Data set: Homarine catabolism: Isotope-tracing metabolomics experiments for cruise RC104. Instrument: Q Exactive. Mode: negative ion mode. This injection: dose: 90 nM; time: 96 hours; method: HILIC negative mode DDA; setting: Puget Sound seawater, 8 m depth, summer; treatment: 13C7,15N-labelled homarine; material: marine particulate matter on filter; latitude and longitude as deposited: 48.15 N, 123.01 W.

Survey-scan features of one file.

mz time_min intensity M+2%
357.8830 24.55 8.9e4 -
108.0441 24.55 8.8e4 -
185.0459 24.55 7.0e4 -
162.8494 24.57 1.0e5 -
77.0132 24.57 9.3e4 -
232.0834 24.57 9.2e4 -
500.8240 24.57 7.6e4 -
632.8055 24.58 1.1e5 -
129.0544 24.58 7.7e4 -
104.0339 24.58 7.1e4 -
500.8145 24.60 7.7e4 -
158.9552 24.61 1.0e5 -
399.8834 24.61 9.0e4 -
124.9979 24.61 6.4e4 -
206.0676 24.63 1.0e5 -
203.9858 24.63 1.0e5 -
142.0246 24.64 1.1e5 -
395.3714 24.64 1.1e5 -
61.0363 24.64 8.9e4 -
197.0672 24.64 6.2e4 -
148.0141 24.66 1.1e5 -
216.0883 24.66 1.0e5 -
172.0619 24.66 8.7e4 -
183.0403 24.66 7.2e4 -
96.0271 24.67 1.1e5 -
153.0406 24.67 1.0e5 -
89.0230 24.67 9.8e4 -
171.0401 24.67 9.5e4 -
219.0880 24.67 8.8e4 -
84.0207 24.67 7.6e4 -
151.0250 24.67 7.3e4 -
71.0237 24.67 6.8e4 -
176.0568 24.69 9.1e4 -
146.0712 24.69 6.5e4 -
134.9719 24.70 9.6e4 -
83.0318 24.71 1.1e5 -
124.0027 24.71 8.7e4 -
886.7236 24.71 8.3e4 -
75.0187 24.71 7.8e4 -
123.7034 24.71 7.0e4 -
337.3891 24.73 1.1e5 -
85.0281 24.73 1.1e5 -
138.0378 24.73 9.5e4 -
218.0677 24.73 9.4e4 -
198.0512 24.73 9.1e4 -
248.9269 24.73 7.4e4 -
144.0192 24.75 7.1e4 -
163.0250 24.75 5.9e4 -
486.8539 24.76 1.1e5 -
139.9929 24.76 9.0e4 -
135.0664 24.76 8.6e4 -
61.9980 24.76 8.2e4 -
599.8319 24.78 9.6e4 -
93.0274 24.78 9.6e4 -
470.8364 24.78 9.4e4 -
124.9819 24.78 7.8e4 -
103.0023 24.81 9.4e4 -
411.8834 24.83 1.1e5 -
77.0132 24.83 1.0e5 -
105.0180 24.83 7.4e4 -
780.7423 24.85 8.1e4 -
508.8470 24.86 1.1e5 -
143.9903 24.86 7.0e4 -
780.7601 24.88 1.1e5 -
66.0165 24.94 9.8e4 -
